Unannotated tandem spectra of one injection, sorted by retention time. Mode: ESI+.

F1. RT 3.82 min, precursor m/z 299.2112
129.156 184
178.107 191
183.100 184
184.111 332
198.127 233
199.136 256
212.142 319
226.161 174
254.188 368
299.213 999

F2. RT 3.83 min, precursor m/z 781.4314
209.081 189
262.984 234
322.130 197
341.168 189
413.021 234
413.205 999
415.208 185
430.967 189
693.988 238
695.062 230

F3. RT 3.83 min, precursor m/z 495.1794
217.052 485
220.119 468
231.029 999
231.069 525
234.110 335
236.024 329
263.062 323
275.058 473
453.185 416
495.180 416

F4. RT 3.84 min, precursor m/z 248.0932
106.066 759
178.029 480
205.014 497
206.033 428
218.026 817
219.029 999
220.021 474
231.072 742
232.035 468
235.030 480

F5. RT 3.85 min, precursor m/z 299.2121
169.087 253
184.112 332
185.118 640
192.099 276
198.127 670
199.136 226
212.142 532
213.142 215
254.182 259
299.211 999

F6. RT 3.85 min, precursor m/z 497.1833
148.077 477
176.223 393
198.081 387
217.054 490
218.045 503
231.028 470
231.072 593
232.031 593
277.053 670
497.185 999

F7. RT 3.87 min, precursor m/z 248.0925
125.017 332
135.069 795
136.073 335
146.094 366
180.026 339
189.019 328
203.034 830
219.030 999
231.032 726
231.062 346

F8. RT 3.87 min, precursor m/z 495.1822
148.075 235
174.088 280
205.011 275
217.051 456
219.029 426
220.116 265
231.031 475
232.036 400
455.169 347
495.175 999

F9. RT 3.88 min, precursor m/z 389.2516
94.065 85
120.043 137
134.060 116
136.075 178
149.025 147
162.093 200
190.108 134
199.116 93
205.130 137
389.251 999

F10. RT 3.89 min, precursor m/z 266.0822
118.066 289
119.073 234
120.081 194
131.049 228
134.061 258
136.075 408
146.096 190
158.977 999
160.973 552
255.008 251

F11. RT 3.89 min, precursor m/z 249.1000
118.066 517
119.072 427
125.014 999
127.011 479
130.065 370
136.076 767
203.035 355
219.029 494
221.026 498
221.048 411

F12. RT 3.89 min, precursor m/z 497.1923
167.082 462
177.104 321
210.045 273
217.136 261
219.106 339
221.057 303
231.028 273
455.176 294
495.174 480
497.193 999

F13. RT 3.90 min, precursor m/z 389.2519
121.055 151
149.025 121
150.088 119
189.098 137
190.111 124
203.115 116
205.132 170
235.140 117
235.145 137
389.249 999

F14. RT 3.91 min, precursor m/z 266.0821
118.065 369
123.001 183
131.049 217
132.082 192
134.060 182
136.076 519
146.096 203
158.976 999
160.974 485
255.007 234

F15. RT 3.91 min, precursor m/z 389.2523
136.076 175
149.023 156
150.090 94
157.067 125
190.114 136
203.119 111
205.132 138
206.142 98
231.156 107
389.249 999

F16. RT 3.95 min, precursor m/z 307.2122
105.070 640
111.949 521
120.071 532
121.009 999
124.044 532
124.113 586
125.924 543
125.987 608
137.003 879
187.089 554

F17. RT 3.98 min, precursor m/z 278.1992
103.053 182
111.068 999
137.084 204
150.092 96
151.098 109
152.107 260
154.123 92
209.126 85
262.164 82
276.181 125

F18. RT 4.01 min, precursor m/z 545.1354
160.074 437
174.091 441
191.085 413
216.096 345
473.109 714
475.110 401
503.125 999
504.123 650
505.121 590
506.121 261

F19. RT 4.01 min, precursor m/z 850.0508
471.957 172
543.939 121
675.979 206
675.992 145
693.981 118
695.996 119
808.000 999
808.987 257
809.023 163
848.098 103

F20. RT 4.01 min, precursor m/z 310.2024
103.055 382
105.069 999
109.062 406
138.991 374
143.108 455
158.978 398
160.983 430
170.854 463
203.144 390
278.201 422

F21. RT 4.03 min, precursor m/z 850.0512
247.009 137
351.132 90
460.993 84
472.780 87
493.927 90
655.966 105
675.978 145
798.414 101
807.997 999
808.998 217

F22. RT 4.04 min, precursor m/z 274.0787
96.044 405
106.065 487
135.049 570
139.136 710
147.043 759
153.000 429
158.983 603
160.973 999
183.119 462
199.032 495

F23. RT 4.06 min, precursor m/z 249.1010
109.073 387
123.073 331
125.016 999
134.062 549
136.068 343
158.981 331
174.997 356
190.113 375
214.069 343
235.049 406

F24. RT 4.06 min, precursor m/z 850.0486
239.082 168
328.972 166
431.940 188
451.964 198
452.951 215
523.961 163
675.971 230
693.997 156
807.997 999
809.009 406

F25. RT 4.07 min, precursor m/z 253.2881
120.078 528
135.067 519
144.092 999
152.022 538
158.974 797
159.105 490
167.002 500
195.103 720
212.999 509
222.132 547

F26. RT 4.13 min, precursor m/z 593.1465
145.089 623
146.041 741
167.025 569
170.927 677
174.088 559
181.110 591
229.069 709
244.010 655
530.961 601
593.141 999

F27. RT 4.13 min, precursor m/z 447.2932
73.980 152
112.093 199
123.077 162
131.050 146
178.083 152
283.142 156
337.260 190
345.205 162
391.200 187
447.288 999

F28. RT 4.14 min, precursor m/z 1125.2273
398.937 126
566.099 128
591.323 203
593.073 939
594.085 578
595.076 999
596.071 215
597.072 380
598.101 165
891.229 133

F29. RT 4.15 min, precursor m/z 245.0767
107.049 323
107.074 396
119.044 353
121.078 366
131.070 360
136.076 341
146.099 554
155.961 353
158.976 920
160.972 999

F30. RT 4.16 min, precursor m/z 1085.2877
553.136 999
554.142 250
555.133 593
556.134 187
557.132 99
558.128 85

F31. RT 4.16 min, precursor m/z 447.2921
136.078 61
145.077 61
189.131 58
214.128 66
246.074 63
332.079 59
354.879 70
356.155 59
445.182 78
447.293 999

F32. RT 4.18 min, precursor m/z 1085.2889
209.073 102
328.119 99
336.015 100
451.038 93
519.158 135
553.135 999
554.135 356
555.137 800
556.136 296
557.133 182

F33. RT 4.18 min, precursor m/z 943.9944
135.964 268
137.055 257
339.149 285
553.136 999
554.152 447
555.132 463
556.129 262
588.048 285
601.152 262
943.991 497

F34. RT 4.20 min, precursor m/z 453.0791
109.075 303
138.080 251
158.975 973
160.971 432
205.055 222
252.988 319
255.009 999
256.007 239
257.006 635
311.032 422

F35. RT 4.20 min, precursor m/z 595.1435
144.045 448
145.037 215
145.953 237
146.039 218
219.110 318
244.005 366
331.006 248
593.076 237
593.143 718
595.144 999

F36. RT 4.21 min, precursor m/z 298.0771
117.011 509
128.847 559
131.073 509
136.074 999
146.041 549
175.065 529
185.137 549
186.996 539
222.990 529
233.070 539

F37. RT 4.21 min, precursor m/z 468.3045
114.082 270
152.152 306
172.129 999
187.037 331
235.134 367
250.081 275
267.103 270
296.179 504
311.043 341
363.290 265

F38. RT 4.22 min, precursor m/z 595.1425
143.039 639
144.043 769
145.035 252
229.074 321
245.996 404
278.709 239
318.990 274
329.995 248
593.147 999
595.143 660

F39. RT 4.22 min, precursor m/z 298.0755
129.134 525
134.040 577
134.060 855
135.070 587
172.957 598
174.092 886
181.057 587
184.111 999
218.993 536
296.255 598

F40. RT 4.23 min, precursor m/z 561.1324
143.039 559
177.102 428
237.086 794
446.056 794
446.087 999
447.072 480
448.062 691
501.104 417
519.117 531
559.196 434

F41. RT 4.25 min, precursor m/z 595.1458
131.038 341
145.036 237
177.100 325
209.035 221
231.073 481
243.997 345
306.137 221
318.993 429
593.147 999
595.137 630

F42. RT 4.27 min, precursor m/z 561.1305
174.055 350
446.065 999
446.102 696
447.071 454
448.058 760
473.115 597
474.110 655
475.101 460
519.116 361
561.128 420

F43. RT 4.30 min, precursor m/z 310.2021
98.103 326
105.071 961
141.068 283
145.046 262
149.067 246
157.097 267
164.117 999
171.080 507
189.112 240
281.133 267

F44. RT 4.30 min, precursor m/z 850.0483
246.940 173
393.216 583
394.212 163
415.204 180
455.129 223
598.720 158
675.970 156
807.995 999
809.020 198
809.995 158

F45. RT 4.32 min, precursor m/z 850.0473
123.093 126
266.173 124
335.946 126
393.217 204
543.960 141
675.958 204
675.991 237
676.989 143
808.000 999
808.996 201

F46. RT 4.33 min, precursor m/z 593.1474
130.032 403
143.038 652
144.046 999
145.048 539
146.042 416
146.094 400
174.089 441
185.961 331
219.115 343
593.143 993

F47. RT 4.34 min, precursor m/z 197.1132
103.054 969
115.054 954
120.047 696
127.054 999
134.062 923
145.065 923
150.088 613
155.063 681
177.104 568
190.112 560

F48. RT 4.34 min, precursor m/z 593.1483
131.038 162
143.036 364
144.045 562
176.034 246
177.104 144
217.132 163
229.073 296
244.005 168
329.004 177
593.146 999

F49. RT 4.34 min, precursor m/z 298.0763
131.036 902
132.059 563
134.060 691
135.066 550
143.038 624
144.045 999
146.098 520
158.976 494
160.972 545
256.045 357

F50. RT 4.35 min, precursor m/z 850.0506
139.992 157
254.139 151
295.967 154
411.946 178
543.952 178
563.974 194
675.974 327
807.999 999
808.994 428
809.997 178

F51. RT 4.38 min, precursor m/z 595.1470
143.037 410
144.044 851
146.043 168
219.111 235
229.072 225
244.005 178
245.999 187
316.999 219
593.146 999
595.143 968

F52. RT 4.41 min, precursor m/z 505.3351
165.089 39
197.057 54
201.078 39
213.110 55
227.074 44
267.301 40
367.029 42
379.979 44
500.558 42
505.331 999

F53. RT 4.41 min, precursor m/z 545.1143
97.065 228
123.044 245
170.056 241
185.959 236
189.064 326
458.087 334
501.104 999
502.116 232
503.094 567
504.103 249

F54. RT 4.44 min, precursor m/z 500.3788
123.042 708
163.113 749
236.935 680
277.109 736
293.173 999
311.186 694
342.263 833
360.216 721
361.184 694
437.210 749

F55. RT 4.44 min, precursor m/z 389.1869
135.098 437
149.026 414
155.085 999
165.078 453
183.081 578
191.119 632
203.124 656
218.136 695
227.119 507
371.265 437

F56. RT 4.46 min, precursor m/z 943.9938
203.073 356
235.098 342
308.181 370
411.158 342
427.238 370
468.113 349
497.960 314
650.237 328
677.978 314
943.999 999

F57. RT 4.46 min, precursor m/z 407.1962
150.091 616
153.073 427
155.085 797
165.066 467
183.078 999
184.082 440
191.115 577
205.096 418
217.137 788
246.137 409

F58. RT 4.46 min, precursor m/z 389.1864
70.887 359
149.023 599
155.081 470
156.085 215
162.095 348
165.071 222
183.078 999
191.115 451
201.092 204
202.872 215

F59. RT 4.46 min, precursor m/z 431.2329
172.134 999
210.093 225
227.960 234
230.129 225
232.112 614
234.099 342
259.100 268
269.215 242
337.176 255
359.185 221

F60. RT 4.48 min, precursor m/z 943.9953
267.122 367
330.938 389
379.215 345
401.199 353
434.215 367
443.200 389
450.257 330
488.088 353
633.937 397
943.994 999

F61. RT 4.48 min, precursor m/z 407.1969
121.050 636
135.070 441
150.092 447
155.084 731
164.110 580
191.119 999
192.123 524
215.122 463
246.136 597
389.183 435

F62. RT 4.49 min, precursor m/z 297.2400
123.084 479
142.079 437
157.014 437
158.083 437
161.017 437
184.112 999
187.143 520
191.060 510
241.145 479
281.200 500

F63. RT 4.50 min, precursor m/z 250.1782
105.116 999
117.059 800
121.028 733
129.071 766
137.979 766
156.969 699
164.075 900
167.059 883
176.144 783
206.099 716

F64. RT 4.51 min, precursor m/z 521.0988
107.053 310
108.057 999
126.071 353
158.977 348
215.061 364
266.107 402
310.260 337
312.027 510
314.023 548
413.074 337

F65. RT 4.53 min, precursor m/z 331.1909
142.077 230
159.121 226
171.078 371
188.083 384
193.101 218
203.108 999
204.106 324
205.117 222
279.134 239
331.189 290

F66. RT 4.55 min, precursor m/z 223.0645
104.963 149
120.060 131
138.989 151
153.010 131
160.964 156
164.981 136
190.999 689
207.031 479
209.010 999
210.011 235

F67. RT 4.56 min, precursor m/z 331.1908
121.965 368
130.074 376
145.070 376
161.096 368
167.012 368
169.082 398
171.079 593
202.104 428
203.106 999
267.175 383

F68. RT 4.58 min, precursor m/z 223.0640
118.999 194
151.023 209
180.983 203
191.002 625
192.980 180
196.969 187
207.031 693
208.033 185
209.009 999
210.015 225

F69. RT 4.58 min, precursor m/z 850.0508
175.992 108
236.956 104
345.205 104
509.324 104
561.081 98
655.964 106
675.975 121
695.976 182
807.997 999
809.021 115

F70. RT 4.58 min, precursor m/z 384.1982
109.064 392
121.107 327
123.117 516
140.016 385
161.063 359
197.080 999
233.088 372
250.985 405
337.196 725
339.171 477

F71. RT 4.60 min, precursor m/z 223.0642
102.916 343
105.957 350
133.010 568
149.038 343
153.064 350
191.000 668
191.999 362
207.032 812
209.009 999
210.015 724

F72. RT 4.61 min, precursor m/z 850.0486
363.985 101
419.832 109
431.957 154
432.942 109
453.956 124
517.097 124
555.185 111
675.975 105
808.005 999
808.999 304

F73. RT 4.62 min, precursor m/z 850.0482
236.965 125
237.975 103
396.077 120
566.995 122
583.964 122
655.959 122
675.997 129
807.993 999
808.168 129
809.981 114

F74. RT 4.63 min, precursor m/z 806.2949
197.121 243
208.159 233
262.920 243
312.028 999
313.036 261
314.023 541
390.184 747
408.202 313
445.695 247
806.288 612

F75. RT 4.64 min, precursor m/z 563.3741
54.935 78
236.853 70
237.181 62
243.084 61
273.033 57
445.237 63
498.099 65
525.080 63
561.374 70
563.375 999

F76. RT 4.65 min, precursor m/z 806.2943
108.059 139
306.134 90
312.031 488
314.024 182
334.125 120
349.192 119
390.191 520
391.191 175
408.202 152
806.293 999

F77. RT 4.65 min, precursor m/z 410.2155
82.903 189
110.104 170
191.119 439
195.106 199
201.155 179
223.094 999
225.097 202
253.188 179
255.159 170
363.214 323

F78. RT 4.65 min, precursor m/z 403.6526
106.065 205
158.978 297
186.970 380
194.079 204
220.107 999
248.122 753
256.005 354
257.995 453
308.146 239
334.130 531

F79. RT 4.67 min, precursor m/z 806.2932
108.057 163
146.062 221
194.077 165
312.032 357
314.026 359
334.129 162
390.191 558
391.192 152
408.196 165
806.291 999

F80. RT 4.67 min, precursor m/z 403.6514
133.076 283
146.058 231
158.976 999
160.973 437
189.079 496
194.080 320
220.104 302
256.006 519
258.001 268
334.130 597

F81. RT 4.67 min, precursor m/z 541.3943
117.092 385
139.010 401
160.972 409
223.136 401
251.197 409
312.958 417
319.933 409
337.963 566
386.477 999
424.458 590

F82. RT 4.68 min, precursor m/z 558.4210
96.132 587
117.092 999
195.109 505
198.078 556
206.823 669
250.179 762
253.106 505
329.144 525
495.379 587
529.087 556

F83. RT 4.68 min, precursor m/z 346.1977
96.085 620
124.120 655
131.047 919
132.054 539
162.971 930
242.926 632
243.087 632
256.121 999
289.142 586
290.126 678

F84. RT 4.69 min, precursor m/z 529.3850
123.118 427
139.141 319
140.144 699
141.149 380
342.260 999
343.267 310
482.391 516
483.379 492
484.361 319
529.385 399

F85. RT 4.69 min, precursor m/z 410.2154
47.920 140
91.055 168
129.100 138
139.003 153
191.117 273
223.093 999
298.156 145
341.247 140
363.218 319
364.214 148

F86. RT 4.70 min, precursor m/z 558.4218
117.096 898
124.020 779
221.089 999
237.112 830
252.163 762
291.153 914
358.134 830
368.154 796
371.212 965
395.483 796

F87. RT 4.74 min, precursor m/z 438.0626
127.038 273
135.044 319
158.978 659
185.104 273
220.090 273
248.068 304
256.002 999
275.155 283
317.024 278
412.100 335

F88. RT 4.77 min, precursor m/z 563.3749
223.133 195
277.149 210
323.188 203
337.158 191
373.209 191
424.503 199
473.276 199
561.355 716
561.440 210
563.373 999

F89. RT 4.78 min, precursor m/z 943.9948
174.968 242
188.076 252
226.086 231
262.085 284
365.201 258
373.191 300
451.499 237
569.101 305
727.080 337
943.988 999

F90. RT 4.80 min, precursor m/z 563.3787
140.075 185
190.131 172
191.099 168
246.931 192
349.188 209
406.314 165
455.934 165
528.469 172
561.361 999
563.373 391

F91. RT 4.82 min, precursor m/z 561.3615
52.944 806
145.893 774
157.094 999
167.128 790
175.107 886
245.108 983
406.193 983
429.190 822
521.633 886
539.179 838

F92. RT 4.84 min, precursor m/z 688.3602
135.072 178
186.942 212
194.080 821
195.083 280
225.159 169
241.037 175
243.124 178
382.190 357
495.269 999
496.274 464

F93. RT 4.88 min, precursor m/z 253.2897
91.057 354
106.010 378
150.057 999
155.068 385
170.118 456
172.113 417
173.098 322
180.054 362
196.064 488
207.175 307

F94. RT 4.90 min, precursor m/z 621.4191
193.046 12
264.922 12
276.004 11
329.089 13
345.413 12
383.156 14
453.837 13
530.269 12
619.433 12
621.418 999

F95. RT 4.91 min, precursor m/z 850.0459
161.098 92
319.944 100
372.927 105
385.153 102
431.957 152
655.981 118
675.973 135
693.998 144
808.002 999
808.991 333

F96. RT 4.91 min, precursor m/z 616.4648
198.045 892
237.159 856
253.093 928
259.100 999
261.251 892
337.158 892
346.301 999
393.217 928
448.232 856
611.818 892

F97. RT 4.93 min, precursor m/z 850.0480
145.051 148
236.959 143
339.945 123
358.790 148
385.059 131
655.978 173
655.985 133
675.995 234
808.000 999
809.002 150

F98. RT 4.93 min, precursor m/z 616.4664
117.094 780
124.986 687
196.083 687
235.089 718
281.136 999
295.064 687
364.972 749
411.227 859
415.079 702
536.023 687

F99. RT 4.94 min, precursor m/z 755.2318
135.058 274
158.971 236
256.008 325
312.025 632
314.025 999
315.036 354
382.182 249
399.220 308
712.210 245
737.230 341

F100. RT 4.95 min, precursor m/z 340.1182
118.064 369
119.073 883
133.091 369
146.061 458
158.977 999
176.067 633
177.075 500
189.077 443
203.091 705
256.004 383

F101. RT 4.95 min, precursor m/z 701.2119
108.063 172
144.041 586
198.807 180
335.217 158
344.130 158
389.181 604
390.193 374
443.752 176
445.918 158
701.212 999

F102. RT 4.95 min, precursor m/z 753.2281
108.052 999
137.169 538
153.064 557
259.160 528
296.019 528
312.028 951
314.028 960
349.177 528
385.919 538
737.218 528

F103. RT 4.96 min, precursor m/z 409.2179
123.082 580
172.131 473
191.120 999
201.016 516
201.152 612
210.102 526
219.096 601
223.094 849
302.239 483
363.123 580

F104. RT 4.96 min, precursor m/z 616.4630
145.082 874
150.971 687
211.060 718
219.137 812
221.119 702
268.996 765
306.308 780
325.996 718
397.056 999
402.703 905

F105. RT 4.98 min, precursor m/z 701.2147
185.939 555
187.027 567
193.043 579
199.105 666
245.015 654
281.023 679
292.077 789
405.127 530
416.881 542
701.211 999

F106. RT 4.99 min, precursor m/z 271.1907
91.072 251
95.049 229
104.059 858
111.066 999
122.095 229
137.082 568
168.069 242
171.099 343
227.161 246
269.207 317

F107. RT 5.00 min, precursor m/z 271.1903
104.061 999
111.069 561
128.994 599
130.079 495
141.002 533
147.018 504
153.123 647
180.089 504
198.127 799
202.161 495

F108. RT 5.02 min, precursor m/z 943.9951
182.084 306
239.091 277
390.000 260
494.702 335
497.202 289
503.975 266
538.403 260
657.969 266
910.435 271
943.998 999

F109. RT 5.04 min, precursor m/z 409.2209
134.061 517
147.059 415
191.115 957
225.112 999
226.113 466
270.294 508
283.129 415
317.194 398
336.209 406
365.219 610

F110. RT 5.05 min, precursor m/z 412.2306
88.901 378
139.111 307
149.052 372
151.003 290
158.921 313
185.115 307
225.107 727
242.951 390
365.233 999
366.216 313

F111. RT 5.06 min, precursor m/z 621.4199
186.053 250
239.060 213
270.170 250
313.205 234
399.168 229
411.147 219
415.971 250
418.382 245
619.397 775
621.411 999

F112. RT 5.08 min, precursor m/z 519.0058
55.018 639
154.993 539
158.154 549
184.109 500
284.148 999
386.052 589
389.140 529
395.488 829
401.171 509
454.902 490

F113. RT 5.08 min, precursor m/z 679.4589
253.131 139
267.097 123
279.151 128
312.030 126
319.190 123
412.168 120
421.102 128
442.976 131
482.126 120
679.454 999

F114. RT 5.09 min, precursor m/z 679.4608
102.090 121
109.054 112
119.070 121
175.134 121
245.139 119
583.045 116
604.451 116
625.765 116
677.450 131
679.454 999

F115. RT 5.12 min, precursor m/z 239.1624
127.057 532
156.081 999
166.059 532
167.991 545
171.105 986
180.086 558
184.109 480
196.108 558
197.105 480
223.124 506

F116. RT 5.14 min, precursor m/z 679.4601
135.042 17
232.159 18
311.994 19
318.037 29
319.033 18
409.170 37
421.232 21
428.049 21
677.448 25
679.457 999

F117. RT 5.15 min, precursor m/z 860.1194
297.996 572
312.010 790
318.027 457
330.017 785
334.020 636
348.026 686
366.044 656
587.062 597
603.075 999
605.073 765

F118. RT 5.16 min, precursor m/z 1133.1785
299.997 594
330.017 628
366.044 999
368.038 486
585.063 452
587.060 770
603.075 763
604.075 695
605.071 904
607.082 506

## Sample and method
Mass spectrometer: maXis
Run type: standard
Dose: 10 µM
Extract: methanol
Title: NIH Pharmacologically Active Library
